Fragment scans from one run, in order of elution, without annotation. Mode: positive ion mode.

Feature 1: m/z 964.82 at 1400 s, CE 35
798.41 (100), 944.20 (53)

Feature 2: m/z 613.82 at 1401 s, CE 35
560.74 (100)

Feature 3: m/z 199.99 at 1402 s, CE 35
158.93 (100)

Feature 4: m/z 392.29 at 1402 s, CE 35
148.99 (100), 149.96 (68), 194.23 (15), 240.42 (19), 260.92 (9), 261.68 (14), 278.97 (10), 280.03 (48)

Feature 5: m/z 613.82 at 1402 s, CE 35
159.49 (99), 509.20 (60), 573.00 (100), 584.51 (93)

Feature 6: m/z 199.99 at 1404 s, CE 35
113.01 (4), 157.98 (5), 158.84 (100), 162.17 (5), 172.20 (5)

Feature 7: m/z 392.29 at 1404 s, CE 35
145.95 (46), 148.92 (100), 149.89 (57), 166.76 (36), 260.89 (51), 261.89 (47), 277.04 (39), 278.76 (28), 335.78 (39), 369.65 (39), 374.07 (31), 390.75 (57)

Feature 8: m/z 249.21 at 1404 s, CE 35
114.85 (30), 126.53 (10), 136.82 (9), 158.92 (9), 161.08 (10), 172.94 (100), 192.81 (11), 207.99 (11), 231.12 (8)

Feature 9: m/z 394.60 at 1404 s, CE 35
348.08 (43), 353.43 (58), 358.82 (100), 369.13 (17)

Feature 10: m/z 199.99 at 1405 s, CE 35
158.29 (8), 158.92 (100), 182.27 (4)

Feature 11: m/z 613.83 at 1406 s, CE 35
586.87 (100)

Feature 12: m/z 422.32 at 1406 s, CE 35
376.78 (20), 385.89 (8), 391.01 (100), 395.86 (17)

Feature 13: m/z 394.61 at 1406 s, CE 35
235.80 (22), 265.34 (18), 274.51 (100), 302.00 (11), 334.14 (15), 336.07 (11), 344.81 (17), 349.10 (19), 352.97 (38), 377.26 (25), 378.21 (7)

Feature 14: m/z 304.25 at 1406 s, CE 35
182.88 (36), 193.92 (8), 225.11 (15), 259.10 (14), 262.80 (65), 263.72 (62), 283.49 (25), 286.37 (100), 287.09 (70), 293.91 (47), 296.68 (30)

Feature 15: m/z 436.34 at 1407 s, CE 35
357.07 (10), 391.01 (100), 392.23 (4), 414.02 (4)

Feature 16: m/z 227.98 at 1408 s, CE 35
186.83 (100), 209.05 (3), 210.10 (8), 210.85 (5)

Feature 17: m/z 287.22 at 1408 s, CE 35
110.91 (47), 223.06 (32), 224.87 (100), 268.87 (51)

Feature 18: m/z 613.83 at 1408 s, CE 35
358.33 (100)

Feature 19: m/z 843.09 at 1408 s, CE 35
366.66 (58), 473.91 (96), 664.56 (100), 731.67 (71), 816.60 (73)

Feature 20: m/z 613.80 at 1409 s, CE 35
525.70 (45), 594.91 (100)

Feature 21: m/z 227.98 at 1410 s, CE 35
186.93 (100), 206.89 (7), 210.00 (10)

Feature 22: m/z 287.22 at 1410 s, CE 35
212.50 (39), 225.14 (100), 245.84 (57), 276.56 (67)

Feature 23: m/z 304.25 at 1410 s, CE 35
93.17 (9), 198.86 (9), 202.99 (21), 255.00 (10), 258.94 (27), 262.75 (81), 264.00 (23), 286.94 (100)

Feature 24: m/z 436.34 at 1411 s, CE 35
267.26 (4), 391.08 (100), 409.60 (3)

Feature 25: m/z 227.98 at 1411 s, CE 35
186.97 (100), 210.00 (7)

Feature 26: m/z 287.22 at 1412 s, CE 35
126.88 (41), 174.77 (32), 203.21 (43), 215.94 (30), 246.05 (100), 267.08 (48), 269.12 (34)

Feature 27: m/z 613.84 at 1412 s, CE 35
396.76 (33), 455.84 (100)

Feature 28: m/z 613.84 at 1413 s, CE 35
166.16 (100), 380.16 (26), 605.29 (61)

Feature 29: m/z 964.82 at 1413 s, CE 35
528.85 (100)

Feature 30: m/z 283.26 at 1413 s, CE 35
94.95 (6), 107.03 (4), 111.10 (4), 122.99 (5), 135.08 (3), 143.12 (6), 163.06 (3), 165.04 (3), 169.32 (9), 176.95 (6), 199.19 (5), 205.01 (9), 222.95 (5), 241.13 (12), 247.23 (39), 255.34 (3), 265.30 (100), 267.05 (3)

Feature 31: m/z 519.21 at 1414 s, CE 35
389.75 (100), 446.07 (42)

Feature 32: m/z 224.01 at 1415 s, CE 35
182.05 (9), 182.94 (100), 188.84 (3), 200.92 (12), 206.07 (10), 207.06 (54), 208.01 (19), 210.24 (3)

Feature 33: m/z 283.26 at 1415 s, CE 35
120.93 (4), 123.11 (3), 135.12 (7), 140.04 (4), 149.18 (6), 163.06 (5), 177.27 (11), 197.04 (4), 207.45 (6), 226.93 (6), 241.85 (4), 247.47 (10), 255.22 (5), 265.34 (100)

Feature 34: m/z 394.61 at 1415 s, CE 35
167.51 (25), 319.89 (19), 339.11 (29), 348.61 (100), 349.26 (10), 353.26 (60)

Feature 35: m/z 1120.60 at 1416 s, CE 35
925.18 (100)

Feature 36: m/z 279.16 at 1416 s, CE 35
166.95 (14), 202.92 (5), 204.73 (100), 251.14 (5), 260.97 (14)

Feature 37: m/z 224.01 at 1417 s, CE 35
182.96 (100), 196.07 (3), 201.01 (5), 203.58 (10), 206.04 (14), 207.02 (36), 207.99 (14), 222.09 (4)

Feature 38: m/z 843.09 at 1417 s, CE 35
325.20 (15), 339.92 (35), 478.43 (18), 546.50 (100)

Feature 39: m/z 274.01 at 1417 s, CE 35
111.15 (71), 183.88 (22), 191.13 (100), 218.27 (41), 228.98 (57), 231.19 (51), 247.85 (96), 257.13 (62)

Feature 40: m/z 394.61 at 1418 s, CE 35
240.74 (36), 303.29 (70), 339.16 (100)

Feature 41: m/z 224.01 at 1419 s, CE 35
182.98 (100), 206.48 (65), 207.25 (52)

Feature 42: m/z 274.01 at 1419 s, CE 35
225.24 (100), 251.27 (44)

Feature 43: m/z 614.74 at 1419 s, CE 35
568.81 (100)

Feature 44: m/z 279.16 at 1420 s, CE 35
148.97 (9), 166.93 (17), 204.81 (100), 237.53 (3), 238.14 (10), 243.16 (5), 261.13 (15)

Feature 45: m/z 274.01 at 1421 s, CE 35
76.03 (14), 178.18 (53), 207.17 (22), 257.01 (100)

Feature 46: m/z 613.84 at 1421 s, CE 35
405.00 (100), 540.20 (33), 572.52 (75), 587.79 (44)

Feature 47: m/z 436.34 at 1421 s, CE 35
255.23 (3), 265.60 (5), 309.73 (5), 325.09 (10), 347.63 (4), 380.99 (4), 392.03 (100), 393.77 (6), 396.10 (6), 413.38 (21), 417.15 (11), 423.38 (6), 426.66 (8)

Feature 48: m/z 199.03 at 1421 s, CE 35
66.97 (30), 82.93 (41), 85.78 (21), 87.72 (13), 95.02 (66), 99.87 (43), 107.09 (36), 107.99 (22), 111.00 (100), 121.02 (32), 122.04 (24), 157.93 (84), 160.89 (15), 171.28 (14), 178.94 (60), 180.88 (92), 183.83 (23), 198.84 (28)

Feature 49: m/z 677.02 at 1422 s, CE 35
396.56 (88), 620.75 (100)

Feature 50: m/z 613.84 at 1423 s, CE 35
271.05 (8), 408.63 (33), 498.21 (13), 500.82 (29), 560.10 (100), 603.45 (19)

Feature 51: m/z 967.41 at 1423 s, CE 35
380.37 (100), 575.94 (40), 958.43 (47)

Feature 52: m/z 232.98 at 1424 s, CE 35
191.86 (100), 209.65 (12), 218.06 (10)

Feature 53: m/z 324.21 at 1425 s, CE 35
212.16 (4), 268.19 (100)

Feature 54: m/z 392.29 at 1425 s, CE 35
113.96 (7), 149.07 (100), 150.09 (32), 166.82 (58), 167.89 (14), 259.85 (6), 260.48 (10), 261.45 (34), 262.18 (12), 279.04 (43), 280.04 (77), 312.05 (6), 351.02 (16), 354.91 (5), 363.08 (7), 375.34 (19), 383.13 (6)

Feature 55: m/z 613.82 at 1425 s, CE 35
570.67 (100)

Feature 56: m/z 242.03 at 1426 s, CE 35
128.93 (9), 169.26 (6), 199.17 (12), 200.88 (100), 210.11 (4), 215.05 (7), 218.35 (6)

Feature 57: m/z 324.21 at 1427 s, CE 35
268.16 (100)

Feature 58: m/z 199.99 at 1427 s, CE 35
96.94 (4), 158.91 (100)

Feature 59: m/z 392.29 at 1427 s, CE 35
148.92 (100), 149.81 (14), 167.07 (7), 168.14 (6), 260.51 (20), 262.02 (13), 278.89 (21), 279.90 (15), 375.08 (12)

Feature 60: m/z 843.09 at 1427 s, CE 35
726.68 (100)

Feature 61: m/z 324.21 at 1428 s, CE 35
212.19 (3), 268.13 (100)

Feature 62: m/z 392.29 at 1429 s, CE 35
149.00 (100), 150.35 (11), 168.06 (21), 278.96 (43), 280.14 (46), 312.17 (10), 351.05 (15), 354.57 (9), 363.74 (10)

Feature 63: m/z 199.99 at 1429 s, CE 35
92.95 (5), 97.85 (8), 108.97 (6), 158.86 (100)

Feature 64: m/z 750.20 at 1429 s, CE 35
491.86 (100)

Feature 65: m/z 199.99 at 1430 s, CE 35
158.93 (100), 176.34 (5)

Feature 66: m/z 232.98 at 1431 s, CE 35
191.92 (100), 209.78 (19), 218.01 (10)

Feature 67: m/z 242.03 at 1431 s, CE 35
200.92 (100), 214.09 (17), 224.17 (27)

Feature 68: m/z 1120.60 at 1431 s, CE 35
779.40 (28), 805.97 (62), 990.16 (100)

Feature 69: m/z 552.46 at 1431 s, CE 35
429.09 (18), 444.43 (16), 462.96 (29), 496.02 (31), 510.79 (51), 525.07 (100), 534.88 (87)

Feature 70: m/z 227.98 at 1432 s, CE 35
182.08 (4), 186.89 (100), 209.85 (3)

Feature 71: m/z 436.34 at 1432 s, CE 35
191.34 (10), 237.30 (4), 313.01 (5), 391.11 (100)

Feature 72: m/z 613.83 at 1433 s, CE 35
568.04 (47), 569.51 (100), 601.38 (15)

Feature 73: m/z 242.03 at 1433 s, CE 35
200.93 (100), 205.00 (4), 210.23 (11), 213.83 (4), 224.03 (6), 225.14 (7)

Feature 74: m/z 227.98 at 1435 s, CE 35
169.29 (5), 186.86 (100), 211.49 (3)

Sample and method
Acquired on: LTQ-FT (Thermo Fisher Scientific)
Run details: blank injection
Title: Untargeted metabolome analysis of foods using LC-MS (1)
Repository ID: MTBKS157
